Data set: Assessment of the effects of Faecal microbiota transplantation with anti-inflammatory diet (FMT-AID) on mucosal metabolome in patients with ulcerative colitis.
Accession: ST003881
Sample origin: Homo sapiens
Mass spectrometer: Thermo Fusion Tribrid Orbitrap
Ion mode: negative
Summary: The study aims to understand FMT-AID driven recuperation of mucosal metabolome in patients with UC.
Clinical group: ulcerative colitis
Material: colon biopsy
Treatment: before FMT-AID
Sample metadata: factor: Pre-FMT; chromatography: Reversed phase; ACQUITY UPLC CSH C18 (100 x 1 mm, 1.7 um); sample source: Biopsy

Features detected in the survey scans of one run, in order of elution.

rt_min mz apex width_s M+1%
0.05 89.0243 1.6e6 6 -
0.08 91.0035 5.3e6 8 -
0.08 89.0243 1.5e6 7 -
0.11 112.9855 9.6e5 18 -
0.14 89.0242 1.5e6 7 -
0.20 116.9283 1.2e6 5 -
0.23 91.0035 5.4e6 11 -
0.29 173.9261 1.2e5 21 -
0.32 116.9284 1.6e6 7 -
0.35 89.0243 1.5e6 50 -
0.35 117.9285 2.0e5 23 8
0.41 116.9284 1.8e6 12 -
0.41 239.9031 2.2e5 25 -
0.44 144.9233 1.9e5 20 -
0.47 158.9784 9.3e5 7 -
0.47 100.9334 2.2e5 18 -
0.49 288.9366 6.3e5 5 -
0.49 160.9760 3.9e5 5 -
0.49 159.9793 3.4e5 5 -
0.49 130.9835 2.8e5 5 -
0.49 115.9206 2.4e5 20 6
0.49 402.9169 1.2e5 5 -
0.49 225.8973 9.5e4 20 -
0.52 112.9855 1.8e6 11 15
0.52 226.9660 1.3e6 7 11
0.52 242.9436 5.9e5 7 4
0.52 294.9535 4.0e5 5 -
0.52 128.9591 2.2e5 7 -
0.52 178.9777 2.1e5 7 -
0.52 310.9312 1.5e5 7 -
0.52 132.9233 1.4e5 9 -
0.52 206.9727 1.2e5 7 -
0.55 378.9148 3.1e5 9 -
0.55 362.9410 2.3e5 5 -
0.55 173.0067 1.1e5 9 -
0.58 112.9855 1.3e7 9 2
0.58 264.9345 3.0e6 7 -
0.58 248.9606 2.6e6 7 -
0.58 280.9085 1.9e6 7 -
0.58 332.9220 1.8e6 7 -
0.58 348.8959 1.8e6 7 -
0.58 180.9730 1.6e6 7 3
0.58 416.8833 1.2e6 7 -
0.58 316.9480 8.9e5 7 -
0.58 196.9470 8.7e5 7 -
0.58 400.9093 7.6e5 7 -
0.58 384.9354 2.5e5 7 -
0.58 142.9960 1.9e5 7 -
0.61 128.9594 4.8e6 7 -
0.61 130.9575 3.4e5 7 -
0.64 225.0616 8.1e6 7 8
0.64 154.0621 9.6e5 5 -
0.64 173.1043 8.5e5 5 -
0.64 257.0642 1.5e5 16 -
0.67 145.0618 4.7e6 7 8
0.67 140.0117 4.1e6 7 2
0.67 228.0643 1.9e6 9 -
0.67 307.0736 1.2e6 5 -
0.67 265.0266 9.4e5 5 -
0.67 131.0461 7.1e5 7 -
0.67 168.0430 5.6e5 9 -
0.67 298.1145 5.1e5 5 -
0.67 281.0311 4.8e5 7 -
0.67 323.0785 3.3e5 9 -
0.67 79.9572 2.8e5 7 -
0.67 125.0066 2.3e5 7 -
0.67 239.0166 2.2e5 7 -
0.67 127.0512 1.9e5 5 -
0.67 123.9927 1.6e5 7 -
0.67 74.0246 1.3e5 7 -
0.67 214.0334 1.2e5 7 -
0.67 255.0722 9.8e4 9 -
0.70 132.0301 3.1e7 7 4
0.70 124.0072 2.3e7 7 3
0.70 249.0222 3.5e6 7 -
0.70 128.0352 2.4e6 7 4
0.70 118.0508 1.5e6 7 -
0.70 286.0604 1.3e6 9 -
0.70 102.0559 1.2e6 5 -
0.70 179.0561 1.2e6 9 7
0.70 88.0402 8.3e5 12 3
0.70 287.0650 7.9e5 5 -
0.70 214.0486 7.4e5 7 -
0.70 304.0709 6.1e5 7 -
0.70 326.1094 5.2e5 5 -
0.70 115.0035 4.5e5 7 -
0.70 202.0788 3.1e5 12 -
0.70 320.0753 3.1e5 7 -
0.70 96.9599 2.2e5 7 -
0.70 302.0648 2.2e5 7 -
0.70 299.1043 2.1e5 9 -
0.70 113.0243 1.8e5 9 -
0.70 114.0195 1.8e5 7 -
0.70 302.1012 1.8e5 7 -
0.70 147.0427 1.8e5 7 -
0.70 189.0517 1.5e5 5 -
0.70 143.0350 1.4e5 9 -
0.70 71.0137 1.3e5 9 -
0.70 315.0956 1.3e5 7 -
0.73 146.0458 3.3e7 9 8
0.73 244.0229 2.4e6 7 -
0.73 221.9843 1.5e6 7 -
0.73 230.0072 6.0e5 7 -
0.73 237.9888 5.9e5 7 -
0.73 277.0332 4.2e5 7 -
0.73 384.0372 3.5e5 7 -
0.73 139.9844 3.2e5 7 -
0.73 174.0883 3.1e5 7 -
0.73 239.0773 2.5e5 9 -
0.73 289.1156 2.3e5 7 -
0.73 280.0358 1.8e5 7 -
0.73 101.0243 1.7e5 14 -
0.73 307.1148 1.7e5 9 -
0.73 245.9713 1.6e5 7 -
0.73 448.1132 1.6e5 7 -
0.73 119.0348 1.4e5 11 -
0.73 272.0654 1.4e5 7 -
0.73 427.0888 1.4e5 9 -
0.73 256.0498 1.3e5 7 -
0.73 183.9707 1.3e5 7 -
0.73 266.0884 1.1e5 14 -
0.76 215.0328 5.1e6 7 7
0.76 195.0510 1.8e6 9 6
0.76 165.0404 1.5e6 7 4
0.76 147.0298 8.1e5 23 6
0.76 488.1622 8.1e5 7 -
0.76 474.1466 5.1e5 7 -
0.76 466.1237 4.8e5 5 17
0.76 245.0434 3.5e5 7 6
0.76 161.0455 2.8e5 12 -
0.76 229.0486 2.6e5 5 -
0.76 193.0354 2.1e5 11 -
0.76 391.1016 2.1e5 9 -
0.76 294.0833 1.6e5 7 -
0.76 266.0048 9.9e4 7 -
0.76 453.1018 9.7e4 7 -
0.76 247.0573 9.5e4 9 -
0.76 280.1040 9.5e4 7 -
0.79 377.0858 5.4e6 7 13
0.79 96.9694 4.5e6 7 -
0.79 439.0859 2.2e6 7 12
0.79 256.0595 1.5e6 7 -
0.79 130.0621 1.3e6 7 -
0.79 387.1145 8.9e5 7 16
0.79 258.0566 4.6e5 7 10
0.79 163.0247 4.5e5 14 -
0.79 445.0532 4.0e5 7 -
0.79 341.1091 3.2e5 7 -
0.79 267.0723 3.0e5 12 10
0.79 203.0674 2.6e5 7 -
0.79 260.0890 2.3e5 7 -
0.79 185.0222 2.2e5 7 -
0.79 233.0780 1.9e5 9 -
0.79 136.0331 1.7e5 7 -
0.79 423.0912 1.7e5 5 -
0.79 290.0995 1.5e5 5 -
0.79 103.0035 1.1e5 14 -
0.82 197.8080 5.2e6 7 2
0.82 195.8111 4.2e6 7 -
0.82 308.0989 2.0e6 18 12
0.82 201.8020 5.3e5 7 -
0.82 193.8157 2.4e5 5 -
0.82 537.0631 2.4e5 7 16
0.82 318.0597 2.3e5 9 -
0.82 368.0593 2.3e5 9 -
0.82 205.8397 1.9e5 9 -
0.82 207.8368 1.8e5 9 -
0.82 233.0069 1.7e5 11 -
0.82 160.0615 1.6e5 11 -
0.82 201.0349 1.5e5 5 -
0.82 162.8390 1.4e5 7 -
0.82 196.8114 9.6e4 7 -
0.85 171.0429 3.0e6 7 5
0.85 425.0808 1.5e6 5 12
0.85 539.1386 1.4e6 9 18
0.85 274.1047 7.8e5 7 -
0.85 523.0578 5.5e5 7 14
0.85 549.1675 4.5e5 5 -
0.85 372.0815 2.8e5 5 -
0.85 132.0124 2.7e5 11 -
0.85 209.0667 2.3e5 7 -
0.85 105.0192 2.3e5 12 -
0.88 96.9695 7.4e6 11 -
0.88 80.9746 1.7e6 11 -
0.88 132.9462 1.6e6 11 -
0.88 181.0717 1.5e6 7 6
0.88 149.0091 1.3e6 30 -
0.88 191.0198 1.2e6 25 6
0.88 601.1391 1.2e6 9 20
0.88 209.0303 8.9e5 18 6
0.88 142.9750 6.1e5 25 -
0.88 129.0192 5.5e5 25 -
0.88 699.1165 2.8e5 7 -
0.91 134.8945 1.9e6 9 -
0.91 406.0757 7.7e5 14 11
0.91 288.9968 4.6e5 12 7
0.91 307.0074 4.3e5 12 8
0.91 115.9206 1.7e5 12 -
0.91 100.9335 1.7e5 12 -
0.91 344.0755 1.5e5 21 -
